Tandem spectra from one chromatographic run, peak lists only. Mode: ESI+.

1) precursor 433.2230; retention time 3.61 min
    131.0538 0.31
    132.0466 0.17
    139.0532 0.20
    167.0670 0.27
    185.1133 0.16
    222.1600 0.17
    225.0938 0.18
    245.1517 0.21
    265.1155 0.18
    307.1694 1.00
    308.1729 0.32
    309.1758 0.23
    341.1938 0.18
    347.1455 0.17
    361.1787 0.30
    370.1052 0.18
    414.2575 0.22
    433.2223 0.37

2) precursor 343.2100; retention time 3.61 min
    105.0364 0.28
    137.0940 0.22
    148.0883 0.29
    155.0686 0.19
    163.0767 0.63
    167.1001 0.20
    171.0968 0.33
    181.0476 1.00
    183.1024 0.33
    185.1298 0.18
    209.1258 0.25
    209.1503 0.24
    219.1367 0.20
    247.1657 0.20
    273.1822 0.26
    283.1428 0.20
    291.1917 0.26
    325.1589 0.28

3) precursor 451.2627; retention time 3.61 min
    149.0602 0.06
    162.0623 0.06
    167.1032 0.07
    177.0558 0.10
    177.1152 0.10
    207.1355 0.06
    227.1280 0.07
    245.1429 0.10
    254.0824 0.06
    329.1013 0.07
    343.2215 0.06
    351.2160 0.07
    413.2128 0.09
    432.2614 0.07
    433.2500 0.08
    435.2621 0.08
    449.2414 0.27
    451.2623 1.00

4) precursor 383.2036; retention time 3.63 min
    123.0388 0.35
    136.9745 0.15
    171.1173 0.15
    189.0771 0.13
    191.0889 0.17
    261.1153 0.16
    261.1857 0.14
    278.1725 0.15
    290.2092 0.61
    291.2103 0.16
    308.2172 0.22
    310.1475 0.18
    321.1086 0.16
    349.2325 0.15
    363.2447 0.13
    369.0660 0.14
    381.1870 0.65
    383.2022 1.00

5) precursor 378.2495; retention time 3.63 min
    95.0871 0.16
    107.0848 0.12
    137.0943 0.12
    151.0912 0.13
    157.1090 0.16
    175.1520 0.21
    189.1316 0.16
    195.0606 0.13
    203.1266 0.12
    210.0835 0.12
    223.0915 0.15
    229.1450 0.14
    306.1768 0.24
    314.1655 0.17
    320.1320 0.12
    323.1913 0.17
    343.2096 1.00
    344.2137 0.33

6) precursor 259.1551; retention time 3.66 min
    113.1325 0.06
    115.0585 0.18
    149.0979 0.22
    152.1454 0.19
    154.1230 0.24
    180.0705 0.12
    181.1013 0.21
    183.1351 0.14
    186.1382 0.14
    189.1110 0.36
    200.2034 0.20
    226.1473 0.23
    239.1761 0.14
    241.1062 0.17
    243.1413 0.22
    243.2148 0.18
    257.2525 0.13
    259.1521 1.00

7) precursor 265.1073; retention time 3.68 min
    86.1009 0.32
    97.1025 0.38
    107.0844 0.48
    133.1060 0.39
    135.0751 0.32
    157.0580 0.42
    173.0647 1.00
    190.0592 0.65
    205.0907 0.95
    209.1158 0.44
    217.0864 0.47
    217.1192 0.48
    219.1142 0.32
    223.0954 0.37
    229.1557 0.39
    235.0949 0.36
    236.0041 0.48
    249.1984 0.45

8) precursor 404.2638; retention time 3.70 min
    99.0433 0.20
    108.0480 0.14
    118.0487 1.00
    155.1143 0.16
    165.0576 0.14
    173.1362 0.17
    181.0495 0.15
    186.1361 0.15
    187.0711 0.14
    251.1291 0.26
    253.0972 0.15
    290.1691 0.19
    343.1262 0.20
    367.2086 0.35
    368.2096 0.21
    386.2708 0.16
    402.2325 0.17
    404.2615 0.91

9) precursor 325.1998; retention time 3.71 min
    104.0652 0.52
    110.0672 0.57
    112.0894 0.58
    120.0797 0.47
    155.1068 0.50
    165.0933 0.62
    175.0718 0.50
    181.0873 0.52
    191.1419 0.46
    193.0763 0.43
    193.1987 0.47
    209.1567 0.45
    289.1439 0.51
    289.1714 0.58
    291.1481 0.43
    307.1910 1.00
    309.2053 0.46
    323.1840 0.58

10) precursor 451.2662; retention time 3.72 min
    157.0811 0.05
    158.0698 0.06
    162.0766 0.05
    167.0675 0.04
    169.0966 0.05
    174.1169 0.09
    223.1335 0.04
    227.1236 0.06
    253.1232 0.04
    265.1651 0.05
    329.2188 0.04
    342.2361 0.05
    367.1447 0.04
    433.2505 0.05
    435.2986 0.06
    449.2507 0.32
    449.3041 0.05
    451.2643 1.00

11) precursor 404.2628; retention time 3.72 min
    118.0501 0.27
    144.1122 0.19
    165.0882 0.11
    191.0786 0.14
    211.0974 0.14
    213.1001 0.14
    225.0952 0.11
    225.1558 0.11
    232.1559 0.15
    240.1338 0.14
    243.1225 0.13
    249.1236 0.14
    286.1703 0.18
    299.1785 0.13
    319.1496 0.16
    333.2418 0.24
    387.2248 0.12
    404.2640 1.00

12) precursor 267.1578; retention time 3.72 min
    95.0848 0.13
    105.0694 0.14
    113.0588 0.14
    115.0818 0.16
    124.0853 0.19
    133.1058 0.14
    165.1310 0.16
    170.0654 0.15
    175.0989 0.14
    183.1018 0.23
    205.0947 0.16
    210.1983 0.18
    224.0729 0.14
    249.1102 0.18
    251.1664 0.16
    251.2096 0.15
    265.1371 0.17
    267.1541 1.00

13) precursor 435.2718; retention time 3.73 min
    95.0880 0.18
    104.1053 0.12
    111.0749 0.12
    112.0378 0.12
    121.0675 0.12
    167.1086 0.19
    172.1133 0.13
    195.1018 0.18
    225.0982 0.13
    233.1183 0.13
    235.0955 0.16
    241.1943 0.12
    265.1081 0.19
    333.1726 0.13
    334.1219 0.14
    397.2302 0.13
    433.2655 0.19
    435.2706 1.00

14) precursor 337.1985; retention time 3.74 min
    107.0886 0.08
    141.0740 0.09
    145.0805 0.09
    155.0709 0.09
    177.1315 0.07
    181.0792 0.08
    187.0952 0.08
    199.1511 0.07
    225.0790 0.07
    233.1836 0.09
    245.0574 0.07
    301.1718 0.07
    318.1988 0.08
    320.1885 0.08
    335.1277 0.07
    335.1814 0.29
    335.2371 0.08
    337.1956 1.00

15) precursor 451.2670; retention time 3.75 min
    99.0379 0.07
    123.0802 0.08
    135.0832 0.09
    161.0575 0.07
    167.1086 0.08
    177.0577 0.07
    190.0644 0.09
    223.1356 0.08
    285.1158 0.08
    287.1471 0.14
    335.1592 0.10
    335.1845 0.09
    393.2174 0.10
    413.2138 0.09
    431.2272 0.25
    433.2539 0.09
    449.2479 0.47
    451.2659 1.00

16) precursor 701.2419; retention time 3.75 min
    81.0331 0.03
    115.0974 0.03
    175.1176 0.04
    181.0475 1.00
    182.0500 0.16
    199.0605 0.21
    237.1570 0.03
    298.0901 0.03
    321.1078 0.03
    325.1014 0.06
    341.1355 0.04
    343.1006 0.35
    344.1098 0.05
    350.1978 0.03
    351.2284 0.02
    505.1724 0.03
    668.4346 0.03
    699.3788 0.03

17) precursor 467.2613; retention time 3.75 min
    98.0617 0.14
    177.1214 0.14
    183.0992 0.18
    184.0789 0.19
    225.0720 0.25
    225.1089 0.16
    227.1319 0.15
    245.1363 0.15
    265.1425 0.19
    351.1738 0.19
    369.2249 0.16
    420.2803 0.16
    420.3097 0.21
    421.2796 0.21
    447.2374 0.16
    465.2458 0.73
    465.2847 0.30
    467.2599 1.00

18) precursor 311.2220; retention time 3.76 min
    105.0710 0.13
    127.0759 0.08
    151.0406 0.09
    155.1108 0.20
    165.1265 0.15
    189.1279 0.16
    193.1582 0.34
    211.1700 0.91
    212.1742 0.11
    235.1713 0.09
    275.2025 0.35
    276.2065 0.14
    293.2105 1.00
    294.2177 0.12
    295.1325 0.13
    295.1896 0.10
    309.1619 0.08
    311.2250 0.69

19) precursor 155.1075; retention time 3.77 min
    79.0548 0.21
    95.0501 0.31
    95.0888 0.30
    110.1047 0.17
    120.0933 0.19
    127.1116 0.21
    155.1099 1.00

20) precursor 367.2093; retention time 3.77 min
    99.0440 0.13
    110.0749 0.09
    165.1299 0.19
    166.0963 0.09
    177.0567 0.08
    177.0896 0.10
    183.0996 0.32
    227.1878 0.08
    267.1558 0.09
    286.0778 0.10
    349.1746 0.10
    349.2041 0.12
    351.2189 0.08
    361.0759 0.10
    365.1288 0.12
    365.1917 0.62
    365.2262 0.51
    367.2141 1.00

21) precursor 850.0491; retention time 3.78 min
    127.0804 0.12
    147.1264 0.10
    177.0535 0.13
    191.0701 0.14
    195.1041 0.11
    209.0818 0.12
    219.1260 0.10
    235.1462 0.13
    253.0967 0.12
    277.1880 0.12
    299.9311 0.17
    363.1534 0.12
    490.1992 0.10
    543.9518 0.11
    807.9997 1.00
    809.0061 0.42
    847.2908 0.16
    850.0452 0.34

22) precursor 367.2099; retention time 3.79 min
    99.0434 0.25
    151.0724 0.10
    184.0761 0.10
    187.0789 0.13
    207.1052 0.13
    223.0933 0.11
    231.1358 0.14
    261.1470 0.14
    267.1582 0.17
    283.1684 0.12
    303.2055 0.11
    347.1841 0.17
    349.2000 0.11
    350.2273 0.11
    359.2502 0.11
    365.1445 0.27
    365.2019 0.27
    367.2068 1.00

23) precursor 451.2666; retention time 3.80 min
    161.0594 0.05
    163.0445 0.05
    189.1641 0.05
    191.1124 0.06
    209.1585 0.05
    221.1495 0.06
    245.1440 0.05
    265.1028 0.07
    286.1357 0.05
    301.1163 0.05
    304.1421 0.05
    323.1849 0.05
    373.2059 0.05
    415.3052 0.05
    431.2530 0.05
    433.2606 0.06
    449.2591 0.35
    451.2644 1.00

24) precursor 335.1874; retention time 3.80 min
    151.0803 0.04
    153.0883 0.05
    156.0826 0.05
    167.0722 0.08
    193.1603 0.04
    233.0866 0.05
    237.1206 0.07
    245.1666 0.05
    266.0791 0.04
    276.1212 0.04
    277.1492 0.04
    298.2135 0.04
    308.7220 0.04
    317.2109 0.13
    318.2135 0.04
    319.1518 0.04
    333.1731 0.07
    335.1864 1.00

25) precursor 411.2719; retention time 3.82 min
    111.0803 0.56
    123.0825 0.39
    125.0978 0.32
    151.0749 0.41
    171.0997 0.30
    173.1356 0.28
    179.1094 0.37
    189.1263 0.28
    193.0944 0.45
    193.1279 0.28
    225.1129 0.33
    241.1482 0.30
    268.1757 0.42
    291.1917 0.43
    307.2592 0.31
    358.2270 0.28
    409.2117 1.00
    409.2562 0.54

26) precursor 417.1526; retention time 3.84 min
    133.0862 0.45
    161.0633 0.43
    163.0694 0.28
    167.0693 0.49
    181.0494 1.00
    191.0753 0.87
    192.0739 0.50
    193.0836 0.28
    221.1602 0.43
    234.1271 0.28
    235.1006 0.43
    263.1240 0.40
    268.1102 0.31
    336.2043 0.28
    385.1283 0.54
    399.2135 0.39
    401.2472 0.31
    417.1472 0.30

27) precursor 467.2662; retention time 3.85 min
    121.0379 0.09
    137.0590 0.11
    139.0450 0.08
    149.0779 0.09
    162.1313 0.07
    181.1205 0.07
    183.0988 0.09
    189.0894 0.14
    237.1113 0.09
    251.1251 0.17
    280.1568 0.09
    359.2120 0.08
    403.2274 0.07
    431.2371 0.14
    449.2383 0.07
    451.2726 0.08
    465.2517 0.48
    467.2704 1.00

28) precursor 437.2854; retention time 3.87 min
    97.0665 0.04
    97.0988 0.02
    101.0596 0.02
    124.1135 0.03
    167.0688 0.02
    179.0779 0.03
    185.1162 0.03
    199.1241 0.02
    203.0715 0.03
    209.0820 0.02
    219.1407 0.02
    225.1084 0.02
    277.2070 0.03
    296.1741 0.03
    337.2128 0.02
    418.2452 0.04
    435.2633 0.14
    437.2860 1.00

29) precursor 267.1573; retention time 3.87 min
    86.0970 0.18
    95.0525 0.13
    121.0669 0.14
    126.9795 0.13
    137.1001 0.21
    173.1137 0.22
    181.1519 0.17
    196.0566 0.14
    209.1593 0.16
    225.1092 0.14
    228.1111 0.13
    231.1385 0.19
    248.2085 0.11
    249.1153 0.23
    249.1445 0.12
    251.1733 0.24
    265.1339 0.12
    267.1544 1.00

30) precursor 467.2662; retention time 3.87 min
    107.0865 0.07
    193.1397 0.09
    209.1214 0.08
    227.1286 0.08
    236.1818 0.07
    251.1236 0.16
    293.1456 0.07
    331.1177 0.12
    351.1802 0.10
    365.1910 0.07
    422.3138 0.07
    429.2709 0.07
    431.2629 0.08
    447.2458 0.09
    450.2519 0.07
    465.1857 0.10
    465.2500 0.45
    467.2695 1.00

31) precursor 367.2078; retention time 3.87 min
    99.0459 0.11
    109.1014 0.13
    111.0761 0.12
    135.0860 0.17
    215.1474 0.12
    244.1754 0.13
    265.1362 0.18
    307.1519 0.12
    331.1925 0.17
    331.2268 0.13
    333.2032 0.13
    337.1064 0.20
    349.1970 0.14
    350.2110 0.11
    365.1381 0.29
    365.1927 0.24
    365.2333 0.13
    367.2041 1.00

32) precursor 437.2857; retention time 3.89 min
    121.1031 0.07
    135.0806 0.06
    145.0409 0.06
    157.0430 0.05
    171.1241 0.05
    177.1093 0.07
    180.0784 0.05
    201.1385 0.10
    217.1415 0.08
    245.1334 0.08
    249.1529 0.05
    271.1288 0.05
    275.1511 0.08
    399.2644 0.05
    417.2730 0.05
    435.2173 0.10
    435.2759 0.19
    437.2879 1.00

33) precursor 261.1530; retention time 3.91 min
    93.0690 0.08
    129.0914 0.05
    170.1079 0.08
    181.1633 0.13
    195.1326 0.07
    200.1992 0.04
    202.0953 0.07
    203.1277 0.38
    212.0865 0.12
    225.1429 0.08
    227.1696 0.10
    242.1320 0.09
    243.1427 1.00
    245.0722 0.04
    245.1334 0.12
    245.1520 0.09
    253.1789 0.04
    259.2016 0.09

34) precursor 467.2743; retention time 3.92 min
    87.0411 0.07
    103.0450 0.08
    107.0833 0.06
    162.0393 0.06
    165.1382 0.08
    209.1171 0.08
    230.1511 0.07
    240.0950 0.06
    251.1280 0.09
    268.1355 0.07
    309.1561 0.08
    371.2724 0.07
    408.2052 0.06
    449.2569 0.15
    451.2431 0.07
    452.2668 0.07
    465.2632 0.43
    467.2698 1.00

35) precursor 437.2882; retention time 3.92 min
    81.0724 0.19
    99.0482 0.17
    135.0862 0.25
    158.0844 0.23
    177.0954 0.17
    195.0952 0.19
    195.1123 0.17
    197.1323 0.19
    213.1709 0.20
    217.1192 0.21
    236.1061 0.23
    248.1663 0.19
    403.2470 0.25
    417.2550 0.32
    419.2770 0.24
    435.2247 0.57
    435.2617 1.00
    435.2910 0.66

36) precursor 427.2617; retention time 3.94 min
    93.0694 0.72
    114.0994 0.59
    133.0564 0.63
    153.0937 0.75
    163.1143 0.55
    177.0557 0.87
    181.0835 1.00
    197.0635 0.53
    201.1230 0.68
    205.1230 0.86
    225.1308 0.54
    251.2113 0.67
    253.1450 0.57
    295.2303 0.59
    322.2163 0.62
    367.2256 0.60
    410.2563 0.65
    425.2186 0.58

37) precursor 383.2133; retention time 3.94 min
    99.0425 0.87
    124.0759 0.71
    159.0784 0.76
    160.0882 0.64
    163.0295 0.70
    189.1288 0.86
    195.1241 0.67
    220.1324 0.77
    223.1137 1.00
    239.1396 0.70
    255.1412 0.66
    261.1576 0.79
    309.2220 0.67
    351.2107 0.84
    355.1013 0.78
    365.2519 0.79
    367.2457 0.85
    381.1663 0.68

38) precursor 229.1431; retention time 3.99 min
    101.0612 0.73
    109.1036 0.51
    110.1083 0.68
    147.0905 0.91
    149.0652 0.73
    156.0753 0.42
    167.1523 1.00
    169.0896 0.52
    173.0749 0.52
    173.0999 0.37
    175.1187 0.71
    181.1329 0.50
    209.1945 0.12
    211.1103 0.61
    213.1437 0.58

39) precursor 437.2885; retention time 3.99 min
    95.0842 0.04
    101.0616 0.04
    118.1123 0.04
    167.0789 0.04
    210.0933 0.03
    227.1096 0.04
    235.1311 0.05
    237.1468 0.04
    285.0698 0.04
    320.1028 0.03
    401.2411 0.04
    401.2626 0.03
    417.2625 0.04
    419.2381 0.06
    421.2287 0.04
    435.2397 0.21
    435.2645 0.19
    437.2868 1.00

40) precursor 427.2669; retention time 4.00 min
    85.0575 0.48
    93.0685 0.82
    99.0374 0.47
    110.0643 0.47
    121.1031 0.47
    163.1095 0.55
    167.0612 0.52
    181.0912 0.52
    205.1225 0.47
    275.1402 0.76
    311.1763 0.64
    373.2279 0.55
    375.2369 0.62
    377.2851 0.56
    391.2172 0.53
    393.2310 0.46
    410.2943 0.45
    425.2538 1.00

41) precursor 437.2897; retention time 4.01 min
    107.0832 0.11
    109.1036 0.14
    131.0838 0.11
    149.0994 0.11
    182.1138 0.09
    189.0892 0.11
    223.1072 0.10
    225.0852 0.09
    237.0945 0.11
    261.1559 0.10
    277.1363 0.12
    337.2205 0.10
    417.2701 0.15
    419.2707 0.11
    421.2652 0.10
    435.2316 0.36
    435.2643 0.72
    437.2913 1.00

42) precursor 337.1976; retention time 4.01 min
    84.0470 0.04
    140.0672 0.05
    197.1204 0.07
    217.1491 0.05
    233.1485 0.05
    238.1119 0.04
    241.1098 0.05
    245.2215 0.04
    246.1118 0.06
    279.1283 0.04
    279.1545 0.04
    279.2472 0.12
    292.1368 0.04
    319.1973 0.05
    322.2672 0.06
    335.1797 0.08
    335.2270 0.05
    337.1991 1.00

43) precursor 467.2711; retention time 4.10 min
    101.0621 0.03
    121.0368 0.05
    127.0743 0.02
    183.1027 0.04
    207.1009 0.02
    211.1368 0.05
    251.1271 0.10
    260.1582 0.02
    261.1139 0.04
    272.2071 0.02
    300.1661 0.02
    335.1918 0.02
    431.2562 0.03
    447.2433 0.03
    449.2712 0.13
    450.2691 0.09
    465.2555 0.17
    467.2737 1.00

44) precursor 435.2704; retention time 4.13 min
    86.0932 0.04
    125.0998 0.05
    149.0925 0.04
    153.0928 0.04
    193.1292 0.04
    217.1615 0.04
    226.0715 0.04
    237.1192 0.04
    252.0926 0.03
    319.1436 0.05
    335.1729 0.04
    401.2217 0.08
    416.1397 0.03
    417.2594 0.04
    419.2606 0.03
    433.2270 0.06
    433.2593 0.09
    435.2697 1.00

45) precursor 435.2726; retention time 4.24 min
    97.1045 0.06
    139.1088 0.06
    155.0702 0.05
    161.0645 0.07
    164.0609 0.05
    183.1010 0.07
    184.0731 0.08
    189.1291 0.05
    191.1173 0.05
    208.0703 0.09
    235.0939 0.06
    291.1920 0.05
    317.1718 0.05
    354.1088 0.05
    415.2529 0.05
    417.2461 0.08
    433.2686 0.18
    435.2686 1.00

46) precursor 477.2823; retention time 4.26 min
    149.0857 0.18
    159.0991 0.18
    163.1180 0.16
    164.1139 0.20
    178.1011 0.16
    183.1015 0.29
    199.1385 0.17
    227.1287 0.27
    243.1368 0.21
    248.0892 0.26
    285.1578 0.17
    290.2260 0.19
    327.1849 0.16
    331.2054 0.20
    443.2666 0.36
    475.2624 0.53
    475.2930 0.28
    477.2882 1.00

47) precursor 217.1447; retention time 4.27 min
    107.0872 0.04
    125.0933 0.06
    153.0973 0.05
    154.0896 0.04
    161.1301 0.03
    171.0788 0.03
    171.0966 0.04
    172.1365 0.03
    182.1310 0.03
    189.1109 0.11
    199.1382 0.04
    207.0479 0.05
    217.1471 1.00

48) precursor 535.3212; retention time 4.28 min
    85.0302 0.37
    159.1044 0.25
    189.0958 0.26
    221.1217 0.29
    227.1399 0.30
    235.1167 0.38
    245.1434 0.25
    261.1389 0.26
    302.1834 0.25
    319.1598 0.35
    319.1967 0.39
    321.1619 0.34
    401.2487 0.26
    478.2914 0.29
    498.3302 0.25
    519.3225 0.30
    533.2540 0.41
    533.3039 1.00

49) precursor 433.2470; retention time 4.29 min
    125.1050 0.11
    171.1181 0.10
    189.1024 0.18
    189.1250 0.15
    227.1164 0.61
    227.1415 0.56
    245.1265 1.00
    245.1574 0.98
    246.1237 0.15
    246.1554 0.15
    397.1961 0.11
    397.2525 0.15
    415.2091 0.48
    415.2651 0.65
    416.1971 0.11
    416.2452 0.11
    416.2721 0.09
    433.2527 0.13

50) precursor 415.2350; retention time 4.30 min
    93.0696 0.23
    97.0985 0.38
    107.0777 0.16
    125.0898 0.68
    171.0970 0.48
    189.1105 1.00
    191.0691 0.24
    223.1290 0.18
    227.1238 0.69
    228.1250 0.16
    233.0699 0.15
    263.1765 0.16
    379.2361 0.21
    380.2338 0.16
    397.2283 0.38
    397.2798 0.15
    399.2476 0.24
    413.2419 0.37

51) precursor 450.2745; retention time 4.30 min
    125.0932 0.22
    171.0999 0.16
    183.1010 0.08
    189.1169 0.11
    227.1263 0.78
    245.1372 1.00
    246.1361 0.25
    277.1605 0.09
    371.2452 0.09
    397.1781 0.11
    397.2277 0.28
    397.2572 0.14
    415.2308 0.89
    416.2160 0.16
    416.2481 0.23
    433.2569 0.09
    448.2463 0.07
    450.2794 0.12

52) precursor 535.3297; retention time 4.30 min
    163.0570 0.45
    191.1063 0.46
    228.1559 0.39
    239.0988 0.50
    267.1599 0.34
    299.1423 0.33
    317.1249 0.48
    332.1721 0.36
    355.2019 0.51
    391.2448 0.38
    419.2433 0.36
    499.3382 0.33
    517.2457 0.33
    517.2951 0.57
    517.3241 0.48
    519.3022 0.63
    533.2878 0.83
    533.3253 1.00

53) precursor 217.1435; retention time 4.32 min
    97.1009 0.05
    107.0768 0.02
    107.0888 0.02
    125.0932 0.14
    135.0798 0.03
    136.0816 0.01
    139.1064 0.01
    143.1050 0.01
    153.0876 0.09
    154.0986 0.01
    171.0955 0.04
    171.1433 0.08
    181.1206 0.01
    185.1085 0.01
    189.1143 0.08
    199.1394 0.06
    200.1419 0.01
    217.1412 1.00

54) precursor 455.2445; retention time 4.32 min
    95.0513 0.13
    153.0659 0.08
    171.0963 0.08
    179.1080 0.12
    181.0833 0.09
    239.1228 1.00
    240.1033 0.07
    240.1402 0.15
    251.1146 0.09
    265.1467 0.08
    267.1176 0.09
    279.1566 0.08
    299.1952 0.10
    399.2574 0.08
    437.2741 0.10
    439.2514 0.08
    453.2664 0.15
    453.2906 0.13

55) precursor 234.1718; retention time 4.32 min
    97.0992 0.08
    125.0343 0.08
    133.0643 0.06
    143.1049 0.07
    171.0930 0.06
    171.1425 0.05
    179.0671 0.04
    189.1113 0.09
    193.1524 0.06
    199.1317 0.08
    209.0462 0.05
    217.1368 1.00
    218.1433 0.20
    229.9941 0.05

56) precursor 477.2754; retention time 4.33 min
    97.0662 0.22
    137.0538 0.33
    137.1368 0.23
    161.0562 0.31
    170.1102 0.25
    183.0965 0.25
    189.1158 0.24
    237.1291 0.26
    245.1367 0.35
    257.1744 0.24
    261.0965 0.78
    443.2653 0.23
    457.2299 0.35
    459.2603 0.39
    460.2148 0.34
    461.3428 0.40
    475.2618 0.93
    477.2701 1.00

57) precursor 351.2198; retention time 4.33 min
    125.0950 0.40
    151.0999 0.39
    163.1444 0.43
    165.0750 0.33
    165.1296 0.36
    169.0745 0.38
    173.9937 0.51
    177.1337 0.39
    187.0655 0.32
    191.1067 0.56
    281.2126 0.33
    285.1819 0.31
    289.1055 0.37
    298.2296 0.32
    332.1828 0.36
    333.1941 0.63
    335.2037 0.37
    349.2015 1.00

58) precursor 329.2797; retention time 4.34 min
    95.0887 0.05
    125.0911 0.03
    137.1095 0.03
    153.0718 0.03
    169.1562 0.06
    191.0894 0.03
    201.1633 0.05
    226.2119 1.00
    227.2133 0.25
    227.2725 0.04
    271.0624 0.03
    273.1857 0.03
    275.0569 0.03
    275.1907 0.03
    293.1604 0.03
    293.2059 0.04
    295.1947 0.05
    295.2239 0.03

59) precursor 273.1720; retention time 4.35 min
    93.0645 0.24
    107.0426 0.28
    119.0930 0.27
    121.1004 0.33
    125.0902 0.24
    139.1077 0.19
    173.0883 0.19
    176.1475 0.27
    177.1187 0.22
    191.1300 0.29
    209.1109 0.27
    227.1216 0.28
    232.1868 0.21
    236.1889 0.33
    237.1917 0.20
    245.1255 0.94
    245.1548 1.00
    246.1468 0.41

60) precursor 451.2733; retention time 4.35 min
    121.0387 0.14
    183.0929 0.43
    195.1198 0.15
    227.1194 0.26
    245.1342 0.26
    311.2123 0.15
    347.2254 0.17
    353.2271 0.16
    399.2386 0.15
    413.2172 0.18
    415.2257 0.27
    415.2729 0.14
    432.2863 0.16
    449.1613 0.18
    449.2370 0.57
    449.2621 0.48
    449.3105 0.23
    451.2729 1.00

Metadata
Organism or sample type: Homo sapiens
MS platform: maXis
Preparation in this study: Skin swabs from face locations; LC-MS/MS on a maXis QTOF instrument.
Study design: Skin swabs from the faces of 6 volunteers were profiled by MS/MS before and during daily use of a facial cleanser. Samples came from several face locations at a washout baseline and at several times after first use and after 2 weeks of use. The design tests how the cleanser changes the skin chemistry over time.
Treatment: Colgate facial cleanser
Material: facial skin swab
Time: day 1, 4 hours after first use
Data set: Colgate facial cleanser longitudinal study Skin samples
